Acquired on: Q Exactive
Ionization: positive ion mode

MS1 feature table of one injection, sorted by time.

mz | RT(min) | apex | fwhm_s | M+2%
289.066 | 8.36 | 1.4e5 | 15 | -
284.098 | 8.36 | 1.2e5 | 46 | -
129.035 | 8.36 | 1.1e5 | 10 | -
405.094 | 8.36 | 1.1e5 | 10 | -
259.113 | 8.36 | 9.4e4 | 13 | -
369.094 | 8.36 | 8.5e4 | 13 | -
142.050 | 8.36 | 8.2e4 | 29 | -
368.098 | 8.36 | 8.0e4 | 13 | -
353.087 | 8.36 | 8.0e4 | 15 | -
183.039 | 8.36 | 7.6e4 | 37 | -
326.125 | 8.36 | 7.1e4 | 12 | -
240.142 | 8.36 | 6.7e4 | 19 | -
315.037 | 8.36 | 6.4e4 | 7 | -
472.110 | 8.39 | 4.2e5 | 15 | -
333.092 | 8.39 | 2.2e5 | 15 | -
447.072 | 8.39 | 1.9e5 | 18 | -
320.097 | 8.39 | 1.4e5 | 23 | -
318.026 | 8.39 | 1.3e5 | 21 | -
428.119 | 8.39 | 1.1e5 | 25 | -
194.066 | 8.39 | 1.0e5 | 28 | -
228.123 | 8.39 | 9.7e4 | 21 | -
319.022 | 8.41 | 4.9e5 | 19 | -
302.052 | 8.41 | 4.7e5 | 21 | -
200.017 | 8.41 | 1.7e5 | 28 | -
190.071 | 8.41 | 1.4e5 | 18 | -
410.129 | 8.41 | 1.2e5 | 47 | -
471.112 | 8.41 | 1.2e5 | 10 | -
298.076 | 8.41 | 9.5e4 | 15 | -
128.143 | 8.41 | 7.8e4 | 66 | -
258.060 | 8.41 | 6.8e4 | 34 | -
349.076 | 8.44 | 5.4e5 | 15 | -
206.066 | 8.44 | 3.9e5 | 26 | -
354.084 | 8.44 | 2.8e5 | 26 | -
230.006 | 8.44 | 2.5e5 | 26 | -
162.076 | 8.44 | 2.3e5 | 61 | -
332.075 | 8.44 | 2.3e5 | 18 | -
325.030 | 8.44 | 2.1e5 | 13 | -
364.019 | 8.44 | 1.1e5 | 13 | -
353.099 | 8.44 | 1.1e5 | 25 | -
194.102 | 8.46 | 5.1e5 | 34 | -
178.035 | 8.46 | 4.9e5 | 28 | -
189.196 | 8.46 | 4.4e5 | 25 | -
266.087 | 8.46 | 3.2e5 | 22 | -
291.082 | 8.46 | 3.1e5 | 19 | -
320.077 | 8.46 | 1.7e5 | 15 | -
346.123 | 8.46 | 1.5e5 | 13 | -
325.110 | 8.46 | 1.4e5 | 12 | -
250.051 | 8.46 | 1.2e5 | 41 | -
145.061 | 8.46 | 1.2e5 | 19 | -
255.058 | 8.46 | 1.2e5 | 26 | -
420.318 | 8.46 | 1.1e5 | 92 | -
297.069 | 8.46 | 1.0e5 | 13 | -
244.081 | 8.46 | 9.9e4 | 25 | -
169.061 | 8.46 | 9.8e4 | 44 | -
322.106 | 8.48 | 5.6e5 | 10 | -
160.024 | 8.48 | 5.0e5 | 28 | -
215.066 | 8.48 | 4.7e5 | 23 | -
263.086 | 8.48 | 3.5e5 | 20 | -
391.115 | 8.48 | 3.2e5 | 9 | -
176.092 | 8.48 | 3.2e5 | 53 | -
248.016 | 8.48 | 3.2e5 | 12 | -
233.026 | 8.48 | 2.9e5 | 7 | -
376.065 | 8.48 | 2.9e5 | 13 | -
277.128 | 8.48 | 2.7e5 | 16 | -
256.263 | 8.48 | 2.5e5 | 26 | -
191.102 | 8.48 | 2.4e5 | 15 | -
211.064 | 8.48 | 2.3e5 | 19 | -
166.090 | 8.48 | 2.3e5 | 15 | -
187.071 | 8.48 | 2.2e5 | 28 | -
371.058 | 8.48 | 1.8e5 | 10 | -
236.112 | 8.48 | 1.8e5 | 29 | -
291.068 | 8.48 | 1.7e5 | 9 | -
293.084 | 8.48 | 1.6e5 | 10 | -
372.093 | 8.48 | 1.5e5 | 13 | -
230.085 | 8.48 | 1.5e5 | 9 | -
244.092 | 8.48 | 1.4e5 | 13 | -
132.029 | 8.48 | 1.4e5 | 12 | -
358.054 | 8.48 | 1.4e5 | 9 | -
295.113 | 8.48 | 1.3e5 | 38 | -
301.052 | 8.48 | 1.3e5 | 10 | -
327.079 | 8.48 | 1.2e5 | 7 | -
212.014 | 8.48 | 1.0e5 | 37 | -
189.985 | 8.48 | 9.8e4 | 9 | -
212.065 | 8.48 | 9.7e4 | 18 | -
287.087 | 8.48 | 8.1e4 | 37 | -
281.098 | 8.48 | 7.8e4 | 7 | -
148.097 | 8.48 | 7.4e4 | 16 | -
119.082 | 8.48 | 6.9e4 | 13 | -
360.092 | 8.48 | 6.2e4 | 22 | -
304.065 | 8.48 | 5.8e4 | 9 | -
176.055 | 8.51 | 5.6e5 | 12 | -
202.035 | 8.51 | 4.9e5 | 10 | -
313.033 | 8.51 | 4.8e5 | 10 | -
128.034 | 8.51 | 4.4e5 | 12 | -
194.085 | 8.51 | 3.2e5 | 31 | -
307.081 | 8.51 | 2.4e5 | 9 | -
212.105 | 8.51 | 2.2e5 | 28 | -
401.213 | 8.51 | 2.0e5 | 18 | -
180.050 | 8.51 | 1.8e5 | 9 | -
342.059 | 8.51 | 1.8e5 | 13 | -
212.086 | 8.51 | 1.8e5 | 25 | -
319.063 | 8.51 | 1.7e5 | 13 | -
336.072 | 8.51 | 1.5e5 | 10 | -
273.070 | 8.51 | 1.3e5 | 10 | -
212.177 | 8.51 | 1.1e5 | 31 | -
128.071 | 8.51 | 9.5e4 | 23 | -
208.081 | 8.51 | 9.3e4 | 29 | -
171.040 | 8.51 | 9.0e4 | 28 | -
248.089 | 8.53 | 4.3e5 | 10 | -
189.051 | 8.53 | 3.1e5 | 12 | -
442.059 | 8.53 | 2.9e5 | 10 | -
290.055 | 8.53 | 2.3e5 | 9 | -
213.094 | 8.53 | 2.1e5 | 29 | -
140.034 | 8.53 | 2.0e5 | 7 | -
377.049 | 8.53 | 1.7e5 | 10 | -
364.067 | 8.53 | 1.6e5 | 12 | -
316.064 | 8.53 | 1.3e5 | 7 | -
350.040 | 8.53 | 1.3e5 | 10 | -
79.228 | 8.53 | 1.3e5 | 9 | -
159.040 | 8.53 | 1.2e5 | 13 | -
386.050 | 8.53 | 1.2e5 | 9 | -
607.059 | 8.53 | 1.2e5 | 9 | -
238.092 | 8.53 | 1.1e5 | 52 | -
381.094 | 8.53 | 1.1e5 | 18 | -
126.019 | 8.53 | 1.0e5 | 25 | -
250.987 | 8.53 | 9.8e4 | 16 | -
183.076 | 8.53 | 9.7e4 | 21 | -
292.066 | 8.53 | 9.5e4 | 44 | -
72.044 | 8.53 | 9.3e4 | 35 | -
499.056 | 8.56 | 5.0e5 | 10 | -
342.043 | 8.56 | 4.6e5 | 12 | -
129.018 | 8.56 | 4.5e5 | 10 | -
177.043 | 8.56 | 4.4e5 | 10 | -
448.050 | 8.56 | 4.4e5 | 12 | -
501.053 | 8.56 | 4.3e5 | 10 | -
213.048 | 8.56 | 4.1e5 | 13 | -
497.059 | 8.56 | 4.0e5 | 10 | -
285.046 | 8.56 | 4.0e5 | 10 | -
707.074 | 8.56 | 3.9e5 | 10 | -
179.040 | 8.56 | 3.8e5 | 12 | -
231.097 | 8.56 | 3.6e5 | 21 | -
410.109 | 8.56 | 3.6e5 | 13 | -
329.118 | 8.56 | 3.4e5 | 10 | -
262.103 | 8.56 | 3.2e5 | 12 | -
276.195 | 8.56 | 3.2e5 | 31 | -
111.008 | 8.56 | 3.1e5 | 16 | -
249.108 | 8.56 | 3.1e5 | 65 | -
327.103 | 8.56 | 2.7e5 | 13 | -
113.034 | 8.56 | 2.7e5 | 10 | -
228.090 | 8.56 | 2.6e5 | 13 | -
391.053 | 8.56 | 2.6e5 | 12 | -
265.103 | 8.56 | 2.6e5 | 29 | -
157.013 | 8.56 | 2.6e5 | 12 | -
287.043 | 8.56 | 2.5e5 | 10 | -
158.045 | 8.56 | 2.5e5 | 10 | -
237.108 | 8.56 | 2.5e5 | 26 | -
84.044 | 8.56 | 2.4e5 | 28 | -
721.054 | 8.56 | 2.3e5 | 10 | -
503.049 | 8.56 | 2.3e5 | 9 | -
314.084 | 8.56 | 2.3e5 | 10 | -
132.059 | 8.56 | 2.1e5 | 9 | -
660.062 | 8.56 | 2.0e5 | 9 | -
450.047 | 8.56 | 2.0e5 | 10 | -
219.061 | 8.56 | 1.8e5 | 10 | -
118.050 | 8.56 | 1.8e5 | 13 | -
207.097 | 8.56 | 1.8e5 | 12 | -
268.102 | 8.56 | 1.8e5 | 23 | -
331.076 | 8.56 | 1.8e5 | 15 | -
495.062 | 8.56 | 1.7e5 | 10 | -
147.076 | 8.56 | 1.7e5 | 25 | -
359.038 | 8.56 | 1.6e5 | 12 | -
175.024 | 8.56 | 1.6e5 | 22 | -
662.058 | 8.56 | 1.6e5 | 7 | -
389.055 | 8.56 | 1.5e5 | 10 | -
658.065 | 8.56 | 1.4e5 | 10 | -
395.046 | 8.56 | 1.4e5 | 10 | -
339.103 | 8.56 | 1.4e5 | 34 | -
347.058 | 8.56 | 1.3e5 | 10 | -
266.114 | 8.56 | 1.3e5 | 24 | -
79.007 | 8.56 | 1.3e5 | 9 | -
204.050 | 8.56 | 1.2e5 | 23 | -
79.450 | 8.56 | 1.2e5 | 10 | -
258.044 | 8.56 | 1.2e5 | 7 | -
398.092 | 8.56 | 1.1e5 | 21 | -
420.074 | 8.56 | 1.1e5 | 10 | -
100.039 | 8.56 | 1.0e5 | 21 | -
342.102 | 8.56 | 9.7e4 | 7 | -
213.159 | 8.56 | 9.5e4 | 34 | -
264.088 | 8.56 | 9.5e4 | 15 | -
85.028 | 8.56 | 9.3e4 | 26 | -
307.065 | 8.56 | 9.2e4 | 10 | -
101.060 | 8.56 | 8.0e4 | 28 | -
270.148 | 8.58 | 5.5e5 | 62 | -
274.091 | 8.58 | 4.9e5 | 21 | -
278.086 | 8.58 | 3.4e5 | 28 | -
316.118 | 8.58 | 3.3e5 | 10 | -
393.049 | 8.58 | 2.4e5 | 12 | -
382.134 | 8.58 | 2.3e5 | 12 | -
375.198 | 8.58 | 2.1e5 | 13 | -
283.049 | 8.58 | 2.0e5 | 10 | -
269.074 | 8.58 | 1.9e5 | 13 | -
117.113 | 8.58 | 1.9e5 | 16 | -
328.113 | 8.58 | 1.8e5 | 13 | -
270.021 | 8.58 | 1.8e5 | 10 | -
218.113 | 8.58 | 1.6e5 | 18 | -
181.037 | 8.58 | 1.4e5 | 10 | -
334.129 | 8.58 | 1.4e5 | 4 | -
415.119 | 8.58 | 1.2e5 | 7 | -
153.090 | 8.58 | 1.2e5 | 15 | -
344.041 | 8.58 | 1.2e5 | 12 | -
387.144 | 8.58 | 1.1e5 | 7 | -
290.123 | 8.58 | 8.8e4 | 29 | -
605.062 | 8.58 | 8.7e4 | 6 | -
105.104 | 8.58 | 8.7e4 | 15 | -
204.064 | 8.58 | 8.6e4 | 22 | -
310.124 | 8.61 | 5.4e5 | 9 | -
332.146 | 8.61 | 4.8e5 | 12 | -
132.060 | 8.61 | 4.4e5 | 4 | -
110.071 | 8.61 | 4.4e5 | 13 | -
164.091 | 8.61 | 3.8e5 | 12 | -
315.134 | 8.61 | 2.7e5 | 7 | -
367.097 | 8.61 | 2.6e5 | 7 | -
285.082 | 8.61 | 1.9e5 | 10 | -
249.119 | 8.61 | 1.9e5 | 22 | -
124.079 | 8.61 | 1.8e5 | 7 | -
409.076 | 8.61 | 1.6e5 | 19 | -
613.152 | 8.61 | 1.3e5 | 16 | -
415.028 | 8.61 | 1.2e5 | 10 | -
215.094 | 8.61 | 1.2e5 | 28 | -
127.080 | 8.61 | 1.2e5 | 6 | -
276.088 | 8.61 | 1.0e5 | 12 | -
203.056 | 8.61 | 9.7e4 | 18 | -
161.092 | 8.61 | 9.0e4 | 16 | -
112.087 | 8.61 | 6.8e4 | 21 | -
157.074 | 8.63 | 1.2e5 | 12 | -
129.102 | 8.66 | 2.0e5 | 102 | -
150.128 | 8.66 | 1.1e5 | 4 | -
71.072 | 8.66 | 1.1e5 | 16 | -
256.984 | 8.66 | 8.0e4 | 6 | -
371.315 | 8.66 | 7.3e4 | 30 | -
165.143 | 8.66 | 7.1e4 | 12 | -
104.135 | 8.66 | 6.6e4 | 13 | -
167.045 | 8.68 | 3.5e5 | 19 | -
332.094 | 8.68 | 3.5e5 | 22 | -
292.102 | 8.68 | 2.9e5 | 21 | -
343.153 | 8.68 | 2.6e5 | 15 | -
135.096 | 8.68 | 2.6e5 | 12 | -
304.113 | 8.68 | 2.6e5 | 12 | -
394.134 | 8.68 | 1.5e5 | 15 | -
306.014 | 8.68 | 1.3e5 | 13 | -
379.097 | 8.68 | 9.7e4 | 9 | -
167.092 | 8.68 | 8.6e4 | 21 | -
122.071 | 8.68 | 8.5e4 | 16 | -
376.175 | 8.68 | 8.0e4 | 7 | -
241.154 | 8.68 | 7.9e4 | 21 | -
114.055 | 8.70 | 4.9e5 | 18 | -
258.221 | 8.70 | 3.3e5 | 13 | -
133.063 | 8.70 | 2.7e5 | 18 | -
355.146 | 8.70 | 9.0e4 | 9 | -
247.973 | 8.70 | 7.3e4 | 18 | -
402.132 | 8.73 | 2.8e5 | 15 | -
98.984 | 8.73 | 2.4e5 | 16 | -
237.169 | 8.73 | 9.7e4 | 21 | -
393.290 | 8.73 | 6.6e4 | 31 | -
113.107 | 8.73 | 6.5e4 | 30 | -
299.126 | 8.73 | 5.9e4 | 10 | -
181.008 | 8.73 | 5.2e4 | 13 | -
132.026 | 8.75 | 2.5e5 | 15 | -
71.073 | 8.75 | 1.8e5 | 13 | -
401.136 | 8.75 | 8.9e4 | 15 | -
166.062 | 8.75 | 8.1e4 | 13 | -
106.086 | 8.75 | 5.1e4 | 21 | -
259.107 | 8.78 | 4.5e5 | 18 | -
252.120 | 8.78 | 4.1e5 | 12 | -
158.154 | 8.78 | 2.0e5 | 111 | -
460.110 | 8.78 | 1.7e5 | 25 | -
313.143 | 8.78 | 1.4e5 | 21 | -
296.065 | 8.78 | 1.2e5 | 10 | -
166.097 | 8.78 | 1.0e5 | 34 | -
366.131 | 8.78 | 1.0e5 | 13 | -
205.070 | 8.78 | 9.0e4 | 21 | -
515.212 | 8.78 | 8.6e4 | 6 | -
226.122 | 8.78 | 8.2e4 | 22 | -
361.086 | 8.78 | 8.0e4 | 15 | -
322.076 | 8.78 | 7.0e4 | 18 | -
176.080 | 8.78 | 7.0e4 | 12 | -
87.063 | 8.78 | 6.5e4 | 21 | -
332.061 | 8.78 | 6.1e4 | 12 | -
215.066 | 8.78 | 5.5e4 | 16 | -
157.097 | 8.78 | 5.2e4 | 13 | -
336.087 | 8.80 | 4.5e5 | 18 | -
86.096 | 8.80 | 2.4e5 | 12 | -
316.162 | 8.80 | 1.2e5 | 12 | -
284.106 | 8.80 | 1.1e5 | 15 | -
176.139 | 8.80 | 7.7e4 | 18 | -
456.115 | 8.80 | 7.6e4 | 10 | -
257.673 | 8.80 | 5.6e4 | 18 | -
175.072 | 8.83 | 2.1e5 | 15 | -
362.083 | 8.83 | 7.4e4 | 22 | -
432.143 | 8.83 | 4.9e4 | 10 | -
440.918 | 8.83 | 4.8e4 | 10 | -
285.104 | 8.85 | 4.0e5 | 12 | -
258.216 | 8.85 | 3.0e5 | 12 | -
499.216 | 8.85 | 2.6e5 | 12 | -
333.085 | 8.85 | 2.5e5 | 16 | -
294.108 | 8.85 | 2.4e5 | 12 | -
258.061 | 8.85 | 1.3e5 | 18 | -
258.154 | 8.85 | 1.2e5 | 15 | -
230.186 | 8.85 | 1.2e5 | 19 | -
171.040 | 8.85 | 8.1e4 | 10 | -
258.071 | 8.85 | 7.3e4 | 9 | -
202.180 | 8.85 | 7.2e4 | 24 | -
414.064 | 8.85 | 7.2e4 | 10 | -
230.095 | 8.85 | 7.1e4 | 15 | -
192.086 | 8.85 | 6.5e4 | 12 | -
159.076 | 8.85 | 6.0e4 | 21 | -
449.336 | 8.85 | 5.9e4 | 25 | -
231.124 | 8.85 | 5.2e4 | 16 | -
721.504 | 8.85 | 5.0e4 | 16 | -
148.043 | 8.88 | 4.6e5 | 15 | -
281.097 | 8.88 | 2.7e5 | 15 | -
119.045 | 8.88 | 2.3e5 | 15 | -
688.112 | 8.88 | 1.5e5 | 12 | -
301.099 | 8.88 | 9.6e4 | 10 | -
178.159 | 8.88 | 8.2e4 | 18 | -
402.093 | 8.88 | 8.0e4 | 12 | -
217.129 | 8.88 | 7.6e4 | 9 | -
313.064 | 8.88 | 7.3e4 | 9 | -
309.129 | 8.88 | 5.6e4 | 7 | -
229.082 | 8.88 | 5.3e4 | 7 | -
160.097 | 8.88 | 4.8e4 | 9 | -
291.082 | 8.90 | 5.2e5 | 12 | -
405.208 | 8.90 | 1.7e5 | 16 | -
296.097 | 8.90 | 1.4e5 | 13 | -
223.092 | 8.90 | 1.3e5 | 10 | -
292.113 | 8.90 | 9.0e4 | 15 | -
190.097 | 8.90 | 5.7e4 | 15 | -
156.052 | 8.90 | 5.0e4 | 10 | -
277.102 | 8.93 | 3.8e5 | 10 | -
177.051 | 8.93 | 2.6e5 | 9 | -
319.063 | 8.93 | 8.8e4 | 12 | -
268.102 | 8.93 | 8.3e4 | 13 | -
222.097 | 8.93 | 6.3e4 | 21 | -
102.068 | 8.95 | 4.7e5 | 7 | -
432.055 | 8.95 | 9.0e4 | 22 | -
331.139 | 8.95 | 8.1e4 | 13 | -
290.268 | 8.95 | 8.1e4 | 30 | -
153.053 | 8.95 | 6.7e4 | 9 | -
367.149 | 8.95 | 6.2e4 | 10 | -
138.091 | 8.95 | 5.9e4 | 22 | -
130.010 | 8.98 | 2.0e5 | 9 | -
329.145 | 8.98 | 1.5e5 | 12 | -
228.232 | 8.98 | 5.4e4 | 12 | -
338.132 | 9.00 | 1.5e5 | 18 | -
170.096 | 9.00 | 1.1e5 | 186 | -
154.100 | 9.02 | 1.5e5 | 10 | -
123.040 | 9.02 | 1.3e5 | 30 | -
337.148 | 9.02 | 1.1e5 | 7 | -
164.067 | 9.02 | 1.0e5 | 27 | -
159.186 | 9.02 | 6.8e4 | 28 | -
421.335 | 9.02 | 5.1e4 | 13 | -
148.026 | 9.05 | 5.4e5 | 6 | -
359.161 | 9.05 | 2.6e5 | 10 | -
409.089 | 9.05 | 2.0e5 | 43 | -
192.037 | 9.05 | 1.9e5 | 10 | -
370.051 | 9.05 | 1.9e5 | 9 | -
75.055 | 9.05 | 7.8e4 | 10 | -
112.039 | 9.05 | 6.1e4 | 16 | -
206.126 | 9.07 | 3.7e5 | 7 | -
323.094 | 9.07 | 3.6e5 | 28 | -
131.041 | 9.07 | 2.9e5 | 19 | -
85.052 | 9.07 | 1.5e5 | 10 | -
75.031 | 9.07 | 8.5e4 | 7 | -
274.066 | 9.07 | 7.3e4 | 19 | -
295.139 | 9.10 | 5.4e5 | 9 | -
152.045 | 9.10 | 2.9e5 | 9 | -
172.153 | 9.10 | 1.5e5 | 7 | -
317.121 | 9.10 | 1.4e5 | 6 | -
186.029 | 9.10 | 1.4e5 | 9 | -
536.165 | 9.10 | 1.3e5 | 12 | -
274.273 | 9.10 | 7.8e4 | 16 | -
697.144 | 9.12 | 1.4e5 | 10 | -
152.032 | 9.12 | 1.1e5 | 7 | -
130.041 | 9.15 | 3.4e5 | 10 | -
479.157 | 9.15 | 2.2e5 | 6 | -
507.127 | 9.15 | 1.7e5 | 9 | -
694.125 | 9.15 | 1.2e5 | 16 | -
72.081 | 9.15 | 7.3e4 | 13 | -
85.052 | 9.17 | 3.8e5 | 13 | -
101.071 | 9.17 | 2.4e5 | 13 | -
85.028 | 9.20 | 2.6e5 | 13 | -
85.041 | 9.20 | 2.6e5 | 16 | -
686.096 | 9.20 | 2.2e5 | 12 | -
80.049 | 9.20 | 2.1e5 | 15 | -
73.789 | 9.20 | 1.9e5 | 10 | -
75.031 | 9.22 | 2.4e5 | 13 | -
244.165 | 9.22 | 1.9e5 | 45 | -
146.981 | 9.24 | 4.7e5 | 31 | -
374.130 | 9.24 | 1.1e5 | 15 | -
73.028 | 9.24 | 7.4e4 | 23 | -
